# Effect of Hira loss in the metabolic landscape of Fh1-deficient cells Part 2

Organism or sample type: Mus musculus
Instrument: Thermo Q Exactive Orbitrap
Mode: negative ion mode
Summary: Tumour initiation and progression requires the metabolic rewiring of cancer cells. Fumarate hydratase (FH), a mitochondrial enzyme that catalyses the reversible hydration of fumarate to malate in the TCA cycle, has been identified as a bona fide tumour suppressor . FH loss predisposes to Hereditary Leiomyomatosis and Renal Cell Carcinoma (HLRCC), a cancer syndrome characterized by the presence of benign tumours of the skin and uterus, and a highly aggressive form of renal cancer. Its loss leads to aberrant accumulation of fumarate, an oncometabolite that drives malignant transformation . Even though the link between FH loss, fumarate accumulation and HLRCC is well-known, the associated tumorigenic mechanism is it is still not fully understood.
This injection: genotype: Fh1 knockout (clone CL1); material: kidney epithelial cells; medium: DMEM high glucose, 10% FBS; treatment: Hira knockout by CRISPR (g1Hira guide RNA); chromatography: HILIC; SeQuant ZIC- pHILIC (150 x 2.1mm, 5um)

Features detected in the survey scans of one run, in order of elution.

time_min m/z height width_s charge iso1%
23.82 102.064 4.5e5 9 - -
23.84 100.986 3.9e5 13 - -
23.89 84.009 4.7e5 13 1 4
24.03 89.025 6.4e5 4 - -
24.03 96.970 6.1e5 5 - -
24.06 87.045 1.2e6 13 - -
24.08 138.020 8.0e5 17 - -
24.10 89.025 6.4e5 14 - -
24.16 100.986 4.2e5 14 - -
24.16 106.041 2.5e5 8 - -
24.16 83.025 1.3e5 9 - -
24.18 96.970 6.4e5 28 - -
24.21 84.009 4.7e5 23 - -
24.23 118.051 1.9e5 8 - -
24.27 87.045 1.3e6 10 - -
24.27 121.030 9.5e5 11 - -
24.29 100.986 3.7e5 6 - -
24.31 138.020 7.7e5 20 - -
24.31 115.040 3.9e5 55 - -
24.33 73.030 5.8e5 48 - -
24.40 100.986 3.8e5 13 - -
24.44 102.064 4.6e5 17 - -
24.46 94.981 7.8e5 29 - -
24.46 103.999 2.8e5 100 - -
24.48 84.009 4.7e5 14 - -
24.50 118.051 1.9e5 6 - -
24.59 100.986 3.9e5 5 - -
24.63 138.020 8.1e5 8 - -
24.65 96.970 6.3e5 10 - -
24.72 84.009 4.5e5 14 - -
24.76 115.040 3.6e5 10 - -
24.82 134.061 2.5e5 70 - -
24.87 102.064 4.6e5 10 - -
24.91 73.030 6.0e5 31 - -
24.97 100.986 3.9e5 14 - -
